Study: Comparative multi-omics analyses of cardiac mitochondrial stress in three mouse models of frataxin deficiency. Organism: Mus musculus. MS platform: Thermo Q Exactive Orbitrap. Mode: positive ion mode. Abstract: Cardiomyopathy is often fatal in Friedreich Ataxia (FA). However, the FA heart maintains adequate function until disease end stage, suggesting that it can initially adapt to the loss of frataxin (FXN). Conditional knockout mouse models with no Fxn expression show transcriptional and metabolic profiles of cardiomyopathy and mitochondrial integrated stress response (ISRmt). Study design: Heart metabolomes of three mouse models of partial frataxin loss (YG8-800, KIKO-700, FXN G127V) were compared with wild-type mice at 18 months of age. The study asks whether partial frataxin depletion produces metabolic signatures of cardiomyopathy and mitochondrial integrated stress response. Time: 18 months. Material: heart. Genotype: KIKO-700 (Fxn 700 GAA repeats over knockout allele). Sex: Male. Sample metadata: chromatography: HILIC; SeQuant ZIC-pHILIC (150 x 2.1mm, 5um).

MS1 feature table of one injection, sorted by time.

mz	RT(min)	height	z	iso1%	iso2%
166.055	17.40	2.8e4	-	-	-
227.926	17.40	2.8e4	-	-	-
284.889	17.40	2.8e4	-	-	-
227.061	17.42	3.3e5	1	10	-
222.005	17.42	1.3e5	-	-	-
262.983	17.42	8.6e4	-	-	-
339.971	17.42	5.3e4	-	-	-
374.904	17.42	5.1e4	-	-	-
169.097	17.42	4.8e4	-	-	-
338.937	17.42	4.5e4	-	-	-
204.923	17.42	4.0e4	-	-	-
281.943	17.42	2.6e4	-	-	-
164.930	17.44	3.7e5	-	-	-
180.160	17.44	1.3e5	-	-	-
247.004	17.44	8.2e4	-	-	-
186.996	17.44	5.1e4	-	-	-
296.926	17.44	4.0e4	-	-	-
108.081	17.47	4.2e4	-	-	-
147.092	17.47	3.1e4	-	-	-
124.039	17.49	2.7e5	-	-	-
105.042	17.49	2.3e5	-	-	-
100.076	17.49	2.1e5	-	-	-
96.044	17.49	2.0e5	-	-	-
146.165	17.49	1.7e5	-	-	-
88.076	17.49	1.6e5	-	-	-
151.097	17.49	1.4e5	-	-	-
104.992	17.49	1.3e5	-	-	-
150.055	17.49	1.2e5	-	-	-
215.223	17.49	1.1e5	-	-	-
110.060	17.49	1.1e5	-	-	-
124.076	17.49	8.3e4	-	-	-
97.076	17.49	7.0e4	-	-	-
109.076	17.49	6.9e4	-	-	-
204.045	17.49	6.7e4	-	-	-
122.060	17.49	5.4e4	-	-	-
203.223	17.49	5.1e4	-	-	-
94.065	17.49	3.8e4	-	-	-
142.050	17.49	3.4e4	-	-	-
136.048	17.49	3.4e4	-	-	-
146.060	17.49	3.4e4	-	-	-
182.982	17.49	3.1e4	-	-	-
163.087	17.49	2.9e4	-	-	-
